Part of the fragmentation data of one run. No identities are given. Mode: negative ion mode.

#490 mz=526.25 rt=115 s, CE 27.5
439.18 100
440.28 21
308.17 10
379.17 6
354.15 2

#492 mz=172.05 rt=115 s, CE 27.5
154.02 100
172.06 15

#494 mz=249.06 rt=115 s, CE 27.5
134.91 100
191.04 3

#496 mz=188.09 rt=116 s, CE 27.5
143.92 100
115.96 24
188.06 15
100.10 6
126.02 5
170.08 4

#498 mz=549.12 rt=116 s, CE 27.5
387.09 100
358.08 70
352.06 58
354.13 52
190.08 35
196.06 22
310.15 21
192.03 15
343.21 11
353.09 9
238.02 5
309.12 5
490.14 5
284.10 4
539.43 3
340.14 3
327.05 2

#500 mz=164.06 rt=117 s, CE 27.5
164.18 100
147.04 100

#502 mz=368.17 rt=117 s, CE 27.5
163.91 100
287.09 29
259.14 12
350.25 12
324.27 11
146.91 10
164.96 8
288.25 7
205.97 6
351.21 5
323.11 5
246.91 4
325.06 4
202.02 4
349.32 3
335.03 3
285.15 2
327.19 2

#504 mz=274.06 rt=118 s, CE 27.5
194.01 100
191.97 10
195.05 9

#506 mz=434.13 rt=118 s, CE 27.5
240.92 100
354.13 68
192.02 32
355.21 10
242.04 6
193.10 3

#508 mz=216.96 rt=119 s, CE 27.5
136.94 100
80.89 14
216.94 8
138.02 7
79.86 6
96.85 3

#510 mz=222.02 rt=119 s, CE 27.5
178.06 100

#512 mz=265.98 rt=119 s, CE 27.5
133.93 100
222.21 4

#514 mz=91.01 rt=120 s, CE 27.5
90.97 100
70.98 7
58.90 6
88.89 5

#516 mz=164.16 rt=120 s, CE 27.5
147.06 100
164.21 25
148.96 11
136.95 9
147.96 9
120.91 5

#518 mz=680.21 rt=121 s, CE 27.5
485.13 100
383.29 19
194.10 19
662.33 17
672.12 16
634.65 13
221.09 12
486.05 12
581.24 10
661.19 10
500.14 10
280.58 8
663.22 8
340.90 8
407.18 7
586.29 7
477.07 6
657.73 6

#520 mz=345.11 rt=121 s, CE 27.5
265.01 100
263.11 18
266.13 13

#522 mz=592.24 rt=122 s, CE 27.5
533.22 100
237.04 84
573.31 55
574.32 14
193.14 13
354.15 12
239.11 9
557.10 6
192.21 5
401.27 5
175.91 5
575.15 5
371.11 2
515.21 2
259.35 2
516.26 2
548.27 2
332.09 2

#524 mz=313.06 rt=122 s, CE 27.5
233.11 100
234.06 13
268.06 13
269.18 3

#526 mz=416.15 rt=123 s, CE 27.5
292.16 100
336.08 52
399.20 41
398.01 24
223.07 14
372.13 13
354.13 10
355.13 5
381.15 5
206.13 4
371.52 3
205.47 3
293.27 3
337.11 2
192.13 2

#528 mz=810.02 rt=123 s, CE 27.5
457.22 100
272.16 41
537.24 20
792.22 18
254.09 6
648.14 4
455.14 3
793.19 3
458.22 2
681.11 2
538.38 2
711.18 2

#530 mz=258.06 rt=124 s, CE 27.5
178.01 100
179.09 9
80.88 8

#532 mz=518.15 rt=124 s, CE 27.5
193.99 100

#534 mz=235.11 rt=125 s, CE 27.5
159.98 100
191.10 53
73.94 11
161.02 8
192.09 4

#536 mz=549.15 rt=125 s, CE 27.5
358.11 100
354.17 84
387.02 84
352.04 44
190.08 31
196.02 23
310.04 19
343.29 18
192.10 17
490.17 16
284.01 12
353.09 12
238.05 9
327.92 8
446.18 6
388.10 5
311.89 4
531.19 4

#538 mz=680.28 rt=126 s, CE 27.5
485.13 100
407.24 62
221.09 27
194.12 25
486.10 23
383.13 20
338.23 13
409.22 12
661.59 10
341.10 7
425.26 6
408.06 6
662.28 4
397.19 4
281.01 4
648.14 3
655.09 3
648.98 3

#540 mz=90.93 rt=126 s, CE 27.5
91.04 100
71.00 10
59.03 7
88.95 5

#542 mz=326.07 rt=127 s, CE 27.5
235.97 100
278.05 53
164.02 17
266.08 6
308.00 5
160.98 3

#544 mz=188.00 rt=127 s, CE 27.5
144.02 100

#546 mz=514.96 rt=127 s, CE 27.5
187.94 100
325.99 70
235.98 12
164.00 5
278.11 5

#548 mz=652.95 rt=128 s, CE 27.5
326.07 100
236.08 18
278.02 10
260.09 3
206.05 2

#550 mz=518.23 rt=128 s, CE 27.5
194.04 100
323.08 33
195.11 3
338.19 2

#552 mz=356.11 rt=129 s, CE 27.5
194.02 100

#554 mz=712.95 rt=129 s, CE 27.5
356.11 100

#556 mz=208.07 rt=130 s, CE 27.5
164.06 100
120.05 19
121.07 8
146.03 8
189.98 7
119.11 5
145.06 3
189.01 3
162.95 3

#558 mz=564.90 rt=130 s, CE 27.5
356.09 100
194.13 6
354.25 3
357.05 2

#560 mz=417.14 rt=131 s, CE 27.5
208.21 100
207.34 6

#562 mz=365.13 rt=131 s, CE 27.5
274.97 100
317.14 31
203.08 22
305.09 9
347.06 5
287.15 3
245.08 2

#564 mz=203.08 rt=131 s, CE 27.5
159.03 100
185.98 31
115.99 31
158.12 22
141.96 13
160.07 3
173.16 2

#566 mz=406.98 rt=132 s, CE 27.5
203.21 100

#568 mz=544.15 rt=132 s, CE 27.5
202.98 100

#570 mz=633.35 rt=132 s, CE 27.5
429.17 100
430.13 34

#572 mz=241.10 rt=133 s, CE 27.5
197.07 100
198.10 4

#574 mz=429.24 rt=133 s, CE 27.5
225.03 100
298.05 27
203.02 22
400.26 12
226.03 12
299.02 8
304.06 3
266.10 3
167.05 3
401.40 3
130.11 3
204.14 2
265.16 2

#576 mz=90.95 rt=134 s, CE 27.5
90.95 100
70.95 9
58.96 6
88.88 3

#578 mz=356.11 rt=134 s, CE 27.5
194.01 100

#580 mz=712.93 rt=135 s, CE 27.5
355.98 100
694.09 3
695.24 2
622.24 2

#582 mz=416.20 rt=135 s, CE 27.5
399.05 100
373.24 9
400.03 6
372.24 3

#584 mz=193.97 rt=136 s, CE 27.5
122.96 100
194.06 50
134.99 23
124.07 7
121.81 6
175.80 4
136.92 3
149.00 3

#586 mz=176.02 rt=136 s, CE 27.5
176.03 100
147.99 8
133.05 3
157.02 3
158.90 3
131.01 2
149.01 2
116.79 1
162.06 1
134.02 1
115.04 1
113.04 1
129.07 1
142.86 1

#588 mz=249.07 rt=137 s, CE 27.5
130.96 100
173.99 10
113.10 3
205.10 3
73.99 3

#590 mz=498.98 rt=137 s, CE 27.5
249.06 100

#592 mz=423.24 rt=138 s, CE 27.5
217.05 100
379.11 37
218.10 11
261.14 8
249.09 7
380.22 5

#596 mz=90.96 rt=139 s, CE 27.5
91.02 100
70.94 12
59.00 8
88.95 4

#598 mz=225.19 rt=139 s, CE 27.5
82.95 100
207.11 45
142.98 22
81.03 15
181.15 9
208.10 6
125.09 6
206.19 5
83.91 4
192.18 4
196.91 3
130.07 3
182.22 2
208.96 2

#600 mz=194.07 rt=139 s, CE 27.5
122.87 100
194.04 73
135.00 17
123.94 4

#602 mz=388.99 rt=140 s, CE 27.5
194.05 100

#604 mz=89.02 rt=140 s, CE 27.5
89.00 100
88.09 9

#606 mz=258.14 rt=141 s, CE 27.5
199.05 100
240.05 20
170.09 6
178.07 6
73.98 5
125.97 5
212.37 4
241.05 4
200.09 3
145.21 2
179.01 2

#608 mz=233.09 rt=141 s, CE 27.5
162.04 100
163.07 10
216.07 7
173.99 5
203.94 3
190.07 3
214.92 2

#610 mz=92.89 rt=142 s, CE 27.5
92.90 100
72.10 1

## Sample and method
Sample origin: Rattus norvegicus
Mass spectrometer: Thermo Q Exactive Orbitrap
Preparation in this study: Brain hemisphere flash frozen in liquid nitrogen; reversed phase ACE Excel 2 C18-PFP column (100 x 2.1 mm, 2 um); Thermo Q Exactive Orbitrap, positive and negative modes.
Material: brain tissue
Method: negative mode, reversed phase C18-PFP
Sample: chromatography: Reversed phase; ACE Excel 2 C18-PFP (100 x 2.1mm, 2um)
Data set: Cocaine administration and withdrawal
